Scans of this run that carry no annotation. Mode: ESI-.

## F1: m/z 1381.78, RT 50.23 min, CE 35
peak_mz:
1344.89
relative abundance:
999

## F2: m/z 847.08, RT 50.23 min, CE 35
peak_mz:
828.80,778.82,785.33,518.73,803.70,837.30,830.69,646.54
relative abundance:
999,354,332,327,319,248,248,160

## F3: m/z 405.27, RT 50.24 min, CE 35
peak_mz:
359.23,341.23,387.06,361.05,309.02,310.97,369.52,345.41,365.01,370.29,277.17,306.95
relative abundance:
999,345,137,70,66,34,31,29,27,24,23,21

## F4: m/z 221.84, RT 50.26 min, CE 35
peak_mz:
203.94,203.34,178.00,221.97,176.92,162.13,207.24,183.91,204.81
relative abundance:
999,237,121,59,51,50,41,40,23

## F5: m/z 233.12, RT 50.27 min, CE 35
peak_mz:
215.17
relative abundance:
999

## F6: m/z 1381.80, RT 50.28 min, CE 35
peak_mz:
1304.31,1255.10
relative abundance:
999,520

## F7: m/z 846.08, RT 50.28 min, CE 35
peak_mz:
828.08,719.72,692.56,624.09,750.92,682.12
relative abundance:
999,823,533,280,276,220

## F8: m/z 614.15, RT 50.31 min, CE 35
peak_mz:
567.72,591.99,590.29,512.98,527.61,596.85,570.61,551.61,571.69,494.11,595.99,568.60,556.19,524.45,549.73,526.35,522.06,584.72
relative abundance:
999,501,492,448,375,372,326,285,274,253,227,226,172,161,131,108,103,91

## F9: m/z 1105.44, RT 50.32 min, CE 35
peak_mz:
1105.39,1085.93,1095.48,1096.58,1061.52,1086.61,987.18
relative abundance:
999,665,621,540,125,118,45

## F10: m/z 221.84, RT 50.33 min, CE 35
peak_mz:
203.79,176.90,178.08,193.25,110.75,123.95,104.09,179.97
relative abundance:
999,111,97,70,40,32,24,21

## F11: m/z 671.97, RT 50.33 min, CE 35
peak_mz:
671.75,635.83,654.00,570.83,652.09,373.33,610.08,625.74,579.87,540.16,604.92,460.26,480.25,401.31,454.29,582.37
relative abundance:
999,973,899,799,684,537,459,414,401,370,325,268,236,234,167,92

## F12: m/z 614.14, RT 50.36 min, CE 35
peak_mz:
592.04,596.01,567.93,530.89,517.98,569.92,539.81,340.40,577.70,613.86,559.08,214.96
relative abundance:
999,666,513,483,388,176,161,160,133,122,114,79

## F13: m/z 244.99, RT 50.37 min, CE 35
peak_mz:
180.97,227.09,201.07,182.97,185.09,129.18,209.08,165.21,173.13
relative abundance:
999,211,84,63,61,55,45,23,22

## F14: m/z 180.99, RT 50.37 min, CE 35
peak_mz:
136.87,112.72,140.93,95.00,163.09,69.00,152.90,111.12,149.17,151.21,161.11,99.11
relative abundance:
999,570,192,136,125,116,94,79,71,65,60,40

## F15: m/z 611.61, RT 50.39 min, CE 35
peak_mz:
593.98,566.15,612.01,592.93,567.61,546.77,565.22,525.94,555.91,575.82,542.74,522.95,426.99,547.69
relative abundance:
999,912,434,246,229,218,197,166,161,159,146,143,121,74

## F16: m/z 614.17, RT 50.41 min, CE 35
peak_mz:
585.89,609.96,465.21,595.69,545.53,430.21,530.34,568.01,567.32,541.04,468.78,599.73,569.04,275.96,523.97
relative abundance:
999,370,324,250,233,226,143,138,128,124,108,108,91,72,43

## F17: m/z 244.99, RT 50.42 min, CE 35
peak_mz:
180.98,227.13,201.05,226.15,199.01
relative abundance:
999,71,66,22,21

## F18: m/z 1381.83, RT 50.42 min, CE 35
peak_mz:
1223.47,1338.00,1305.87
relative abundance:
999,956,696

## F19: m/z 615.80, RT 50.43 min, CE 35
peak_mz:
469.01,570.10,600.84,500.29,519.63,568.41,535.62,597.99,435.44,607.06,546.74,594.51,370.86,582.47,596.38,406.30,543.38,571.07,578.82,526.84
relative abundance:
999,935,398,359,353,335,335,333,332,321,310,306,235,220,189,165,145,114,63,34

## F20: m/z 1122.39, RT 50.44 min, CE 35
peak_mz:
1114.46,1122.57,1103.60,1069.15
relative abundance:
999,554,449,277

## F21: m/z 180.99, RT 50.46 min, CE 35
peak_mz:
162.94,136.93,180.78,166.02,105.06,163.95,112.90,110.87,123.05
relative abundance:
999,956,210,203,196,144,83,74,43

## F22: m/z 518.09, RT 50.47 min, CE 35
peak_mz:
472.65,473.95,471.86,482.32,500.06,444.67,517.89,408.53,490.81,455.45,480.73,507.66,446.37,457.22,352.40,373.24,450.22,415.10,474.94,428.11,425.61,454.43
relative abundance:
999,744,715,618,479,374,350,339,263,245,244,217,203,201,185,170,125,84,80,72,62,49

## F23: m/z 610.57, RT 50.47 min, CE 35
peak_mz:
565.09,580.18,587.15,591.85,563.83,595.15,543.14,593.50,602.49,590.10,495.07,610.58,300.95,321.16,519.86,592.55,224.11,490.08,567.38,571.55,600.87,370.56
relative abundance:
999,563,549,525,356,270,221,180,179,132,121,100,93,87,84,83,81,77,76,71,41,38

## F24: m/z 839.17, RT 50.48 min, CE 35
peak_mz:
731.12,784.92,792.92,775.57,795.65,821.23,765.28,703.72,794.85,603.41
relative abundance:
999,796,634,581,562,541,378,132,105,100

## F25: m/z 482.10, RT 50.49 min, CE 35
peak_mz:
435.41,463.85,446.08,436.15,334.19,436.99,420.01,385.27,465.06,474.07,376.63,412.99,421.39,336.16,332.95,428.26,295.11,332.23,221.87,414.36,422.52,397.15
relative abundance:
999,966,831,714,633,490,457,368,356,342,304,263,251,250,241,224,204,198,181,166,155,153

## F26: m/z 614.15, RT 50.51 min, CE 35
peak_mz:
605.32,568.54,567.78,596.71,593.15,570.25,584.35,591.16,325.03,528.90,595.18,550.21,445.01,571.13,530.18
relative abundance:
999,886,859,702,561,541,520,437,248,225,224,215,208,136,128

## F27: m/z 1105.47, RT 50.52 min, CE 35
peak_mz:
1047.61,1086.27,1090.64,1096.52,1105.71,1078.11,1065.84,859.48,996.85
relative abundance:
999,935,454,410,320,313,253,205,82

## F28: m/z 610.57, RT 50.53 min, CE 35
peak_mz:
591.75,592.96,544.95,565.84,563.98,514.11,437.40,566.83,556.58,593.76,280.17,572.36,549.44,435.80,523.09,354.29,602.34,525.33,574.77,580.21,527.14,515.19
relative abundance:
999,703,658,574,480,441,370,325,248,191,184,163,151,145,135,134,123,101,95,95,72,56

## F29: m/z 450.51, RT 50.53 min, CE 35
peak_mz:
404.00,362.38,405.09,355.08,431.49,441.21,387.26,432.44,414.14,379.11,412.28,363.13,386.25,391.27,433.21,398.25,349.56,434.75,365.34,407.27,358.34,344.13
relative abundance:
999,646,583,462,454,413,368,308,307,237,236,227,225,219,162,161,155,146,125,125,111,111

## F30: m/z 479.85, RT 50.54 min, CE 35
peak_mz:
434.23,461.70,471.45,433.41,442.86,439.48,435.97,331.55,435.19,444.14,262.06,263.10,411.18,416.62,343.11,407.01,470.46,480.04,274.52,417.36,410.58,299.18
relative abundance:
999,681,558,532,380,357,229,211,177,148,147,135,125,101,98,95,95,95,87,74,71,66

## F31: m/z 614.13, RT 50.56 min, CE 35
peak_mz:
549.67,570.19,604.72,530.33,577.80,595.43,539.67,513.30,585.10,567.75,521.95,598.91,586.78,594.72,597.15
relative abundance:
999,921,880,692,644,497,464,292,260,248,222,212,175,152,82

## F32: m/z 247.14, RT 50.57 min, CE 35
peak_mz:
229.17,231.04,203.10
relative abundance:
999,28,23

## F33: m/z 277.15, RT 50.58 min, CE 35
peak_mz:
259.13,215.16,241.09,199.15,230.94,233.10,260.05,217.15
relative abundance:
999,175,77,77,73,49,32,23

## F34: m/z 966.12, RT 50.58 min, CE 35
peak_mz:
806.33,849.76,910.70,948.05
relative abundance:
999,288,240,140

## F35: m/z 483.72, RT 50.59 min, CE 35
peak_mz:
465.51,448.21,415.94,437.27,466.30,224.17,438.61,397.10,339.23,386.76,446.31,311.07,444.87,408.34,420.87,447.03,319.58,256.18,441.16,439.24,458.95,403.36
relative abundance:
999,626,604,506,497,474,458,444,409,327,290,283,259,256,225,210,206,141,127,117,115,107

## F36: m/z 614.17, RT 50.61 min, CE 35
peak_mz:
599.71,596.07,567.94,546.44,355.80,596.89,505.13,572.15,577.92,551.31,518.25,483.35,480.77,552.56,534.32,539.87,553.74,554.64,297.87,593.65,416.16,481.83
relative abundance:
999,846,832,620,601,502,493,458,422,401,387,380,272,243,188,186,130,128,128,122,114,85

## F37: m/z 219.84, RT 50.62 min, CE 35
peak_mz:
201.89,201.17,174.92,220.03,176.04,92.94
relative abundance:
999,278,197,57,46,21

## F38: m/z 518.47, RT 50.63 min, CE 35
peak_mz:
472.00,500.89,494.80,482.33,490.90,475.07,473.00,507.86,459.41,483.27,499.90,501.49,429.19,444.91,450.11,518.59,451.02,460.36,460.97,422.95,455.27
relative abundance:
999,753,546,360,240,236,220,219,181,163,157,124,85,83,82,67,59,59,59,44,33

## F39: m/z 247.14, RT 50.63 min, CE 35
peak_mz:
229.21,231.10
relative abundance:
999,34

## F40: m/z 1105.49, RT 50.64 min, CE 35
peak_mz:
1094.01,544.18,1097.32
relative abundance:
999,530,253

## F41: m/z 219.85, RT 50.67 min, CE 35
peak_mz:
201.94,201.17,175.07,176.09,220.03,173.07
relative abundance:
999,165,140,85,79,39

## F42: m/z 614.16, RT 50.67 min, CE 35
peak_mz:
570.17,595.75,577.91,567.93,596.91,569.11,594.96,585.98,517.82,579.80,524.05,538.67,604.67,326.23,572.78,418.00,340.15,539.87
relative abundance:
999,973,967,926,888,868,722,467,437,374,253,233,168,129,126,89,87,71

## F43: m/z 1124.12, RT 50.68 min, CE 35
peak_mz:
1061.59,1080.41,1107.38
relative abundance:
999,740,534

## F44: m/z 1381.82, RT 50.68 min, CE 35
peak_mz:
1337.55
relative abundance:
999

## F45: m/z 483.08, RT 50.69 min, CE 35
peak_mz:
464.77,437.15,447.43,357.36,436.48,415.07,401.47,438.88,410.21,257.08,346.96,477.82,351.12,448.14,419.01,392.84,403.45,453.35,423.37,310.98,445.30,387.51
relative abundance:
999,718,458,386,235,232,225,208,191,183,152,122,91,82,78,78,75,72,72,72,64,59

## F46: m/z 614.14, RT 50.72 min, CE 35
peak_mz:
591.10,590.38,567.60,463.97,569.81,577.52,553.60,596.95,338.43,548.70,525.33,550.93,516.67,605.81,309.90,512.37,442.98,528.16,255.22,470.07,526.79,530.02
relative abundance:
999,443,422,373,297,292,250,229,201,199,166,140,136,91,85,74,70,70,58,39,39,27

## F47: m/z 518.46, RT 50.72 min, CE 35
peak_mz:
500.73,472.09,509.04,480.27,432.36,473.01,454.99,481.34,331.97,474.71,422.39,446.03,276.18,482.43,304.96,406.13
relative abundance:
999,994,554,400,373,349,235,230,189,178,86,85,59,55,37,37

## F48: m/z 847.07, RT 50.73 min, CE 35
peak_mz:
828.73,811.75,746.88,829.61,750.85,815.83,783.79,612.06,782.96,842.84,806.68,715.37,787.97
relative abundance:
999,679,344,333,287,219,171,160,159,154,131,106,79

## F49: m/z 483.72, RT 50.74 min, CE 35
peak_mz:
448.01,421.57,465.80,437.17,437.97,440.54,451.43,388.15,399.94,464.95,425.01,375.97,403.42,309.34,337.05,339.30,308.01,225.78,236.25,391.04,455.34,336.41
relative abundance:
999,973,861,854,777,746,709,689,625,606,587,512,389,380,329,259,235,225,220,216,172,127

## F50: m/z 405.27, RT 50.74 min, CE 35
peak_mz:
359.18,341.44,395.83,387.19,300.93,391.63,361.98,342.29,370.07,331.22,368.06,337.22,148.86,320.97,311.09
relative abundance:
999,88,87,77,52,43,33,31,31,28,26,25,24,22,21

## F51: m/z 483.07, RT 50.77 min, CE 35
peak_mz:
465.22,437.00,447.13,430.02,444.33,473.95,459.65,421.17,466.90,420.50,466.10,415.06,440.97,464.22,370.68,446.15,440.04,356.98,373.18,397.96,137.04,387.25
relative abundance:
999,878,424,371,371,330,279,245,229,178,165,164,160,149,148,145,143,138,131,76,76,60

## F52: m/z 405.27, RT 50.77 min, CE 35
peak_mz:
359.18,341.23,387.06,362.04,265.15,207.22,257.04,202.80,361.21,311.22,175.14,343.25,374.97,325.20,396.38,369.50,359.89,368.08,317.33
relative abundance:
999,123,98,76,54,43,41,39,36,35,31,29,28,24,24,24,23,21,20

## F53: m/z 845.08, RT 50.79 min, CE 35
peak_mz:
833.30,798.65,836.22,817.97,827.94,733.69,797.81,808.07,784.74,826.94
relative abundance:
999,653,617,400,307,305,273,256,253,124

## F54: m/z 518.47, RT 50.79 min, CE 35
peak_mz:
482.37,499.94,472.13,500.85,369.23,455.06,515.04,318.80,444.46,483.47,473.83,265.33,473.05,435.47,412.33,503.16,510.19,461.13
relative abundance:
999,818,546,500,304,255,239,212,163,100,94,93,85,81,62,62,58,43

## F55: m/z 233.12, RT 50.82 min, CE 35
peak_mz:
215.11
relative abundance:
999

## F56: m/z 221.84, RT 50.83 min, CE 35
peak_mz:
203.82,221.90,166.72,205.01,127.34
relative abundance:
999,56,35,27,26

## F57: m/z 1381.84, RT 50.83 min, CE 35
peak_mz:
1302.18,1335.71
relative abundance:
999,757

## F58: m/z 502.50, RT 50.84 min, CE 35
peak_mz:
493.11,483.88,456.13,456.86,484.84,480.02,458.21,459.07,467.13,466.20,417.86,248.10,428.29,313.18,464.61,485.85
relative abundance:
999,690,440,437,417,253,215,203,197,174,85,80,70,58,58,42

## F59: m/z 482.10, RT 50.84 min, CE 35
peak_mz:
463.86,435.54,386.11,464.92,421.09,463.06,347.27,481.79,241.39,438.40,445.20,450.26,444.33,378.92,216.88,416.96,473.07,451.95,280.04,437.00,459.98,223.92
relative abundance:
999,955,400,322,301,267,237,153,151,150,142,142,129,122,118,111,103,98,95,84,83,83

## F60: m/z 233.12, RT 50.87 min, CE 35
peak_mz:
215.09,217.21
relative abundance:
999,29

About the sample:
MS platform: LTQ-FT (Thermo Fisher Scientific)
Run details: a blank or control run
Title: LC-MS analysis of parsley
